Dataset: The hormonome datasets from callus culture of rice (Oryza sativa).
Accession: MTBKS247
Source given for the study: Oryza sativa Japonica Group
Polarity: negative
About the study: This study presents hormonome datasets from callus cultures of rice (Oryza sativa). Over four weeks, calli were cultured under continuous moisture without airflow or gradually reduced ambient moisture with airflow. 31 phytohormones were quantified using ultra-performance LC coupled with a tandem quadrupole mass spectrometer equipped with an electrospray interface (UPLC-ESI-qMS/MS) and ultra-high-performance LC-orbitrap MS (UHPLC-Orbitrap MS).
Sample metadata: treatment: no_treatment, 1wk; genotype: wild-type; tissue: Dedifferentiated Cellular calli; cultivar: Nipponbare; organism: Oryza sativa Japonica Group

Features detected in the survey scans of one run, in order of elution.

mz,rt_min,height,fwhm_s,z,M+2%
140.986,7.75,2.6e4,5,-,-
141.050,7.75,4.2e3,3,-,-
137.036,7.75,2.7e3,5,-,-
137.072,7.76,6.8e2,3,-,-
140.994,7.78,9.1e2,3,-,-
137.097,7.78,1.4e3,6,-,-
141.031,7.80,4.1e3,20,-,-
137.061,7.80,4.4e3,3,-,-
141.075,7.83,1.3e4,5,-,-
137.024,7.85,1.6e5,52,-,-
141.017,7.85,3.0e4,3,-,-
140.986,7.86,3.1e4,6,-,-
136.991,7.87,2.7e3,4,-,-
137.036,7.89,3.0e3,7,-,-
141.039,7.89,7.3e2,2,-,-
137.061,7.91,3.9e3,3,-,-
136.991,7.93,2.4e3,9,-,-
141.056,7.93,2.3e5,4,-,-
137.004,7.94,1.1e3,6,-,-
136.974,7.96,2.3e3,4,-,-
140.986,7.97,2.8e4,6,-,-
141.018,7.97,2.6e4,9,-,-
141.050,8.02,5.0e5,6,-,-
137.061,8.03,6.9e3,7,-,-
137.097,8.03,1.3e3,11,-,-
137.036,8.18,2.6e3,8,-,-
141.092,8.18,8.5e3,10,-,-
141.038,8.28,2.0e3,6,-,-
137.097,8.29,2.4e3,10,-,-
141.092,8.32,1.3e4,9,-,-
137.036,8.33,2.9e3,2,-,-
141.031,8.33,3.8e3,45,-,-
141.044,8.35,1.4e3,4,-,-
137.036,8.36,2.6e3,2,-,-
136.991,8.37,1.5e3,6,-,-
141.056,8.39,3.4e4,10,-,-
137.024,8.42,1.0e5,11,-,-
140.986,8.42,2.3e4,13,-,-
137.036,8.45,2.7e3,11,-,-
137.052,8.46,1.0e3,4,-,-
137.049,8.48,1.2e3,5,-,-
141.050,8.51,3.9e3,3,-,-
140.994,8.51,6.3e2,8,-,-
137.097,8.56,2.1e3,10,-,-
141.092,8.62,1.7e4,7,-,-
141.038,8.62,5.0e3,5,-,-
137.061,8.63,6.3e3,9,-,-
140.986,8.63,3.1e4,3,-,-
140.986,8.66,3.1e4,2,-,-
137.025,8.69,1.0e5,8,-,-
347.162,8.72,4.5e4,3,-,-
347.118,8.73,1.7e4,5,-,-
347.099,8.75,5.6e4,4,-,-
349.151,8.75,6.7e5,5,-,-
349.115,8.76,6.0e5,7,-,-
347.208,8.78,3.1e4,13,-,-
347.190,8.79,8.2e3,8,-,-
349.188,8.81,1.8e7,4,-,-
347.089,8.84,1.1e6,5,-,-
349.178,8.92,2.2e4,3,-,-
347.172,8.93,8.7e5,5,-,-
349.070,8.97,3.2e3,6,-,-
347.099,9.03,1.3e4,8,-,-
349.187,9.03,3.2e6,5,-,-
347.190,9.04,2.2e4,5,-,-
347.155,9.04,1.5e4,13,-,-
349.164,9.05,1.5e6,4,-,-
347.117,9.05,4.4e3,6,-,-
347.080,9.06,2.8e3,10,-,-
347.135,9.14,3.5e5,5,-,-
346.995,9.17,8.7e4,47,-,-
347.118,9.20,8.2e3,5,-,-
347.109,9.20,5.6e3,5,-,-
349.094,9.20,1.5e5,4,-,-
347.190,9.22,2.7e4,4,-,-
347.145,9.32,1.5e4,4,-,-
347.163,9.32,4.1e3,3,-,-
349.133,9.37,1.7e4,6,-,-
349.105,9.38,6.6e4,6,-,-
347.126,9.40,3.5e5,5,-,-
349.177,9.40,1.2e4,6,-,-
347.172,9.41,5.0e5,6,-,-
347.135,9.44,4.5e5,6,-,-
349.187,9.45,1.7e5,5,-,-
349.141,9.46,4.8e4,5,-,-
349.115,9.47,5.7e4,5,-,-
347.007,9.49,1.9e3,3,-,-
178.978,9.53,9.8e3,5,-,-
179.014,9.54,1.3e4,5,-,-
179.083,9.60,1.5e4,6,-,-
179.088,9.65,2.5e4,5,-,-
174.049,9.71,1.5e3,13,-,-
179.119,9.71,2.2e4,5,-,-
174.041,9.72,2.7e3,47,-,-
174.056,9.73,6.7e3,8,-,-
179.091,9.74,4.0e3,5,-,-
179.046,9.79,2.9e3,24,-,-
174.078,9.81,1.6e3,12,-,-
179.014,9.82,1.4e4,45,-,-
178.978,9.83,1.2e4,54,-,-
174.085,9.83,1.4e5,9,-,-
174.122,9.89,5.0e3,6,-,-
174.096,9.92,1.5e3,7,-,-
178.999,9.99,3.7e3,38,-,-
179.108,10.03,2.8e3,9,-,-
174.078,10.07,8.0e2,3,-,-
179.035,10.07,1.4e5,8,-,-
179.048,10.12,9.1e4,5,-,-
174.078,10.20,1.4e3,12,-,-
179.002,10.21,6.0e4,5,-,-
179.010,10.21,8.3e3,119,-,-
174.068,10.21,2.4e3,5,-,-
179.119,10.29,4.7e4,5,-,-
174.020,10.30,1.8e3,15,-,-
174.096,10.31,2.3e3,3,-,-
174.122,10.39,3.8e3,8,-,-
179.056,10.43,6.6e3,73,-,-
179.108,10.44,3.1e3,8,-,-
174.049,10.47,1.6e3,22,-,-
179.088,10.61,5.7e5,5,-,-
174.085,10.65,6.0e5,5,-,-
178.978,10.65,1.1e4,5,-,-
174.056,10.75,3.4e4,8,-,-
179.066,10.78,6.4e2,3,-,-
179.030,10.78,6.1e2,2,-,-
178.978,10.80,9.7e3,10,-,-
174.049,10.82,1.4e3,18,-,-
179.014,10.82,9.5e3,10,-,-
179.108,10.82,2.6e3,8,-,-
179.083,10.82,1.9e3,15,-,-
179.046,10.88,2.2e3,9,-,-
179.119,10.91,1.5e3,5,-,-
174.078,10.98,9.7e2,2,-,-
179.062,10.99,2.1e3,3,-,-
179.071,11.02,3.7e5,7,-,-
174.110,11.03,2.4e3,5,-,-
174.122,11.04,1.7e4,5,-,-
178.999,11.05,3.8e3,74,-,-
179.064,11.05,2.4e3,3,-,-
179.119,11.08,9.5e2,2,-,-
174.020,11.10,1.9e3,44,-,-
179.014,11.15,1.1e4,27,-,-
174.077,11.17,1.7e4,6,-,-
174.049,11.20,1.9e3,17,-,-
179.071,11.22,3.4e5,6,-,-
179.056,11.29,6.6e3,24,-,-
174.122,11.32,1.8e4,12,-,-
179.035,11.39,6.7e5,6,-,-
269.159,11.53,1.8e3,3,-,-
263.112,11.55,6.7e4,4,-,-
269.103,11.55,5.5e4,5,-,-
263.077,11.59,1.9e4,7,-,-
269.249,11.64,1.6e3,14,-,-
263.125,11.69,1.9e4,5,-,-
263.068,11.70,3.6e3,5,-,-
263.058,11.71,5.1e3,9,-,-
263.177,11.72,1.2e3,5,-,-
269.115,11.76,5.8e3,5,-,-
263.139,11.79,3.4e3,6,-,-
269.005,11.80,1.4e3,2,-,-
263.150,11.83,2.9e5,5,-,-
269.059,11.86,2.4e3,6,-,-
263.041,11.86,1.1e3,4,-,-
263.093,11.92,2.7e4,7,-,-
263.125,11.98,8.2e4,6,-,-
269.005,11.99,1.3e3,4,-,-
263.140,12.01,3.9e3,8,-,-
269.140,12.02,5.5e5,6,-,-
263.041,12.06,1.4e3,3,-,-
269.167,12.08,9.2e3,5,-,-
263.035,12.08,1.7e3,5,-,-
269.067,12.09,6.3e3,6,-,-
263.050,12.12,1.3e3,2,-,-
269.093,12.13,2.0e4,5,-,-
269.115,12.13,3.2e3,7,-,-
263.129,12.14,8.0e4,5,-,-
269.079,12.16,1.7e3,3,-,-
269.158,12.16,1.2e3,8,-,-
263.140,12.18,3.5e4,4,-,-
269.103,12.19,2.3e5,5,-,-
263.035,12.22,1.9e3,8,-,-
269.060,12.22,3.5e3,5,-,-
269.133,12.22,3.2e3,3,-,-
269.249,12.23,1.7e3,2,-,-
269.088,12.26,5.1e3,8,-,-
269.176,12.28,1.1e4,5,-,-
263.201,12.30,7.3e3,2,-,-
263.150,12.33,9.2e6,5,-,-
269.006,12.34,9.3e2,3,-,-
269.249,12.36,1.2e3,6,-,-
269.093,12.40,1.2e5,4,-,-
269.159,12.42,1.6e4,4,-,-
269.044,12.43,4.4e3,5,-,-
263.104,12.46,5.3e4,4,-,-
268.980,12.47,1.2e3,2,-,-
269.249,12.48,1.3e3,4,-,-
263.139,12.49,2.4e3,8,-,-
263.041,12.50,2.2e3,10,-,-
269.006,12.50,1.2e3,4,-,-
269.150,12.54,6.5e3,14,-,-
